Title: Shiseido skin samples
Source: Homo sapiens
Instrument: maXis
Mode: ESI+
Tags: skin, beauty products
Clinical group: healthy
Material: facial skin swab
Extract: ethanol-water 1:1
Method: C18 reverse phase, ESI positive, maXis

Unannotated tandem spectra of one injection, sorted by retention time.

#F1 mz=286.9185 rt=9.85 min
[
[158.9651,1722],
[200.9254,1449],
[216.9208,1870],
[218.9334,2563],
[222.9056,4937],
[223.9084,1113],
[240.9211,10000],
[242.8834,231],
[281.8966,1996]
]

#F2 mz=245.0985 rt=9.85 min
[
[90.9763,3887],
[91.9385,3167],
[124.0893,8433],
[158.9643,4546],
[159.0561,659],
[245.0991,10000]
]

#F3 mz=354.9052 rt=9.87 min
[
[176.9737,1963],
[200.9277,3430],
[216.9225,4844],
[218.9362,3115],
[222.9106,2095],
[226.9545,1807],
[240.9166,10000],
[282.9065,1885],
[308.8992,3115],
[312.2062,1859],
[338.8670,4031],
[353.3332,1807]
]

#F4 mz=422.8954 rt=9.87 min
[
[180.1120,1398],
[216.9251,1398],
[222.9099,4507],
[240.9179,10000],
[262.9115,916],
[281.2221,1180],
[285.8181,1180],
[286.9839,1903],
[287.1460,1663],
[287.9623,2385],
[302.8907,1807],
[308.9041,6387],
[312.8789,1494],
[330.8846,2939],
[338.8631,1205],
[352.8944,1711],
[356.8170,1205],
[360.8393,2505],
[360.8849,1205],
[361.8527,1373],
[376.8921,2313],
[376.9432,1735]
]

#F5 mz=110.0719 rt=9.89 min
[
[99.5113,1820],
[110.0722,10000]
]

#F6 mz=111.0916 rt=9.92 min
[
[110.0764,2771],
[110.0972,493],
[111.0652,2510],
[111.0922,10000]
]

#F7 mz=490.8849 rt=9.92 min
[
[218.9104,2939],
[222.9082,3770],
[226.9391,2300],
[240.9186,10000],
[242.9180,2076],
[244.8855,2268],
[252.8765,2524],
[262.9024,3323],
[280.9177,3450],
[322.8883,2715],
[326.9101,2524],
[330.8891,3899],
[357.8817,2108],
[364.8316,2844],
[376.8927,3130],
[380.8286,2300],
[381.2079,2236],
[398.8762,3706],
[402.8433,2173],
[416.8769,2268],
[418.8757,2460],
[444.8849,5112]
]

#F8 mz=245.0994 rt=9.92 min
[
[243.1828,436],
[245.1022,10000]
]

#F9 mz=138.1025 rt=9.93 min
[
[96.0582,1410],
[99.0582,1813],
[110.0625,1978],
[138.1046,10000]
]

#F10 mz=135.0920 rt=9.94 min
[
[108.0560,9320],
[119.0625,10000]
]

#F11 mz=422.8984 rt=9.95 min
[
[184.8915,965],
[216.9174,1714],
[218.9180,782],
[222.8995,1248],
[224.8966,848],
[226.9539,1581],
[240.9171,6455],
[242.9140,1098],
[244.8957,948],
[247.1674,1282],
[262.9100,732],
[280.9141,1082],
[288.0673,932],
[303.1604,1631],
[308.9018,10000],
[309.8958,1031],
[330.8923,715],
[342.8369,1864],
[348.9031,948],
[360.8661,1031],
[378.8678,1780],
[383.1751,1481]
]

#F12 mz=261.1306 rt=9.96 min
[
[120.0546,652],
[174.8902,577],
[176.9243,385],
[188.9196,502],
[194.9319,961],
[197.8910,660],
[202.8922,619],
[211.9158,953],
[218.9151,569],
[224.8799,820],
[232.9227,769],
[237.9330,920],
[238.9233,435],
[239.9309,685],
[243.9184,569],
[243.9967,477],
[249.9381,276],
[250.9467,1355],
[251.9224,794],
[256.8851,719],
[258.7892,318],
[261.1301,10000]
]

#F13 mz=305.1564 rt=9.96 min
[
[202.8763,3237],
[214.9205,2277],
[222.8875,1986],
[224.8922,2389],
[236.9188,2590],
[237.8950,2009],
[245.9044,2747],
[247.8839,1964],
[250.8604,1897],
[256.9124,2722],
[258.9036,2053],
[263.9203,4978],
[270.0422,2612],
[272.8966,1808],
[291.9164,2478],
[292.0197,2544],
[292.9007,2233],
[293.3548,2747],
[296.9358,1986],
[297.8968,2366],
[300.9196,4219],
[305.1555,10000]
]

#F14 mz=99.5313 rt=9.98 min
[
[78.8922,252],
[78.9944,232],
[79.0175,6753],
[80.9938,247],
[83.9964,292],
[87.0052,441],
[88.0236,8848],
[89.0221,322],
[91.0097,294],
[91.0275,1677],
[96.0080,264],
[97.0283,10000],
[98.0083,247],
[98.0270,237]
]

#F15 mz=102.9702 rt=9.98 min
[
[79.0206,731],
[84.9593,10000],
[88.0242,748],
[95.0278,278],
[96.9878,123],
[97.0298,1331],
[100.0302,506],
[102.9716,2988]
]

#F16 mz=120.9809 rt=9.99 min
[
[84.9599,10000],
[84.9854,322],
[102.9707,4749],
[120.9801,3289]
]

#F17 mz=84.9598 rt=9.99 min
[
[84.9599,10000]
]

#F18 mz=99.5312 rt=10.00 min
[
[79.0173,5493],
[81.8715,110],
[82.9965,539],
[87.0069,493],
[88.0020,266],
[88.0232,10000],
[88.1062,244],
[89.0204,249],
[96.0106,256],
[97.0282,6152],
[97.0864,278],
[98.0243,295]
]

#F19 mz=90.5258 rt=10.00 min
[
[79.0181,6240],
[88.0232,10000]
]
